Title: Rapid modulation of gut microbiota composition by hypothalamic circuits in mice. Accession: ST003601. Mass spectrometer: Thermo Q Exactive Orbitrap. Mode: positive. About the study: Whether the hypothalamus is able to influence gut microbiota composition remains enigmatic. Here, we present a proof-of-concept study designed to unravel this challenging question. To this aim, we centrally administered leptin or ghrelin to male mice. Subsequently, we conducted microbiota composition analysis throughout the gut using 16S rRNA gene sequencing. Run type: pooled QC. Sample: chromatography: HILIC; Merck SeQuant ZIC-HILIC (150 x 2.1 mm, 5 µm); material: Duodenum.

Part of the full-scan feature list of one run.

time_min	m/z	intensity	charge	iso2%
13.84	175.954	1.0e5	-	-
13.84	172.956	5.3e4	-	-
13.84	183.975	4.4e4	-	-
13.84	348.310	3.9e4	-	-
13.84	173.043	3.8e4	-	-
13.84	243.941	3.7e4	-	-
13.84	324.059	3.5e4	-	-
13.84	123.092	3.3e4	-	-
13.84	396.310	2.8e4	-	-
13.84	96.922	2.8e4	-	-
13.84	148.935	2.8e4	-	-
13.84	326.305	2.6e4	-	-
13.84	201.991	2.6e4	-	-
13.84	174.149	2.4e4	-	-
13.84	183.113	2.3e4	-	-
13.84	95.036	2.2e4	-	-
13.90	74.060	7.2e5	-	-
13.90	72.081	4.6e5	-	-
13.90	203.139	1.6e5	-	-
13.90	83.080	1.6e5	-	-
13.90	175.108	1.2e5	-	-
13.90	209.946	1.1e5	-	-
13.90	229.155	9.7e4	-	-
13.90	376.296	9.1e4	-	-
13.90	181.072	8.8e4	-	-
13.90	155.081	8.1e4	-	-
13.90	131.120	5.9e4	-	-
13.90	195.088	5.9e4	-	-
13.90	192.077	5.7e4	-	-
13.90	213.983	5.6e4	-	-
13.90	196.097	5.2e4	-	-
13.90	185.092	5.2e4	-	-
13.90	152.058	5.1e4	-	-
13.90	231.170	5.0e4	-	-
13.90	352.296	4.9e4	-	-
13.90	292.227	4.7e4	-	-
13.90	152.054	4.4e4	-	-
13.90	129.105	4.4e4	-	-
13.90	210.112	4.3e4	-	-
13.90	200.103	4.1e4	-	-
13.90	190.107	3.8e4	-	-
13.90	295.226	3.5e4	-	-
13.90	154.086	3.4e4	-	-
13.90	400.295	2.7e4	-	-
13.90	400.320	2.7e4	-	-
13.90	154.072	2.5e4	-	-
13.90	144.138	2.2e4	-	-
13.90	226.165	2.1e4	-	-
13.95	193.082	4.5e5	-	-
13.95	234.108	3.1e5	-	-
13.95	158.922	4.2e4	-	-
13.95	230.211	2.9e4	-	-
13.95	91.029	2.7e4	-	-
13.95	159.124	2.5e4	-	-
14.00	104.071	8.1e5	-	-
14.00	245.186	7.0e4	-	-
14.00	158.154	2.8e4	-	-
14.00	116.082	2.5e4	-	-
14.06	141.113	8.4e5	-	-
14.06	199.975	8.6e4	-	-
14.06	132.003	4.3e4	-	-
14.06	228.134	3.7e4	-	-
14.06	277.922	3.7e4	-	-
14.06	226.936	3.0e4	-	-
14.06	758.566	2.8e4	-	-
14.06	441.339	2.7e4	-	-
14.06	393.297	2.6e4	-	-
14.06	186.124	2.6e4	-	-
14.11	83.058	3.6e5	-	-
14.11	359.265	1.5e5	-	-
14.11	74.071	9.1e4	-	-
14.11	226.012	7.6e4	-	-
14.11	135.003	5.7e4	-	-
14.11	121.974	5.5e4	-	-
14.11	82.945	4.5e4	-	-
14.11	141.983	3.4e4	-	-
14.11	167.922	3.1e4	-	-
14.11	236.907	2.4e4	-	-
14.11	240.944	2.0e4	-	-
14.11	157.133	2.0e4	-	-
14.16	220.093	9.8e4	-	-
14.16	456.292	4.2e4	-	-
14.22	83.058	3.9e5	-	-
14.22	123.100	7.0e4	-	-
14.22	201.976	3.2e4	-	-
14.22	106.039	3.1e4	-	-
14.22	228.007	3.1e4	-	-
14.22	90.088	2.9e4	-	-
14.22	85.076	2.8e4	-	-
14.22	112.039	2.4e4	-	-
14.22	91.088	2.2e4	-	-
14.27	148.993	3.2e5	-	-
14.27	165.925	8.0e4	-	-
14.27	147.984	3.1e4	-	-
14.27	123.971	2.2e4	-	-
14.27	172.097	2.1e4	-	-
14.33	342.156	1.0e5	-	-
14.33	95.057	4.5e4	-	-
14.33	370.208	3.5e4	-	-
14.33	250.903	3.1e4	-	-
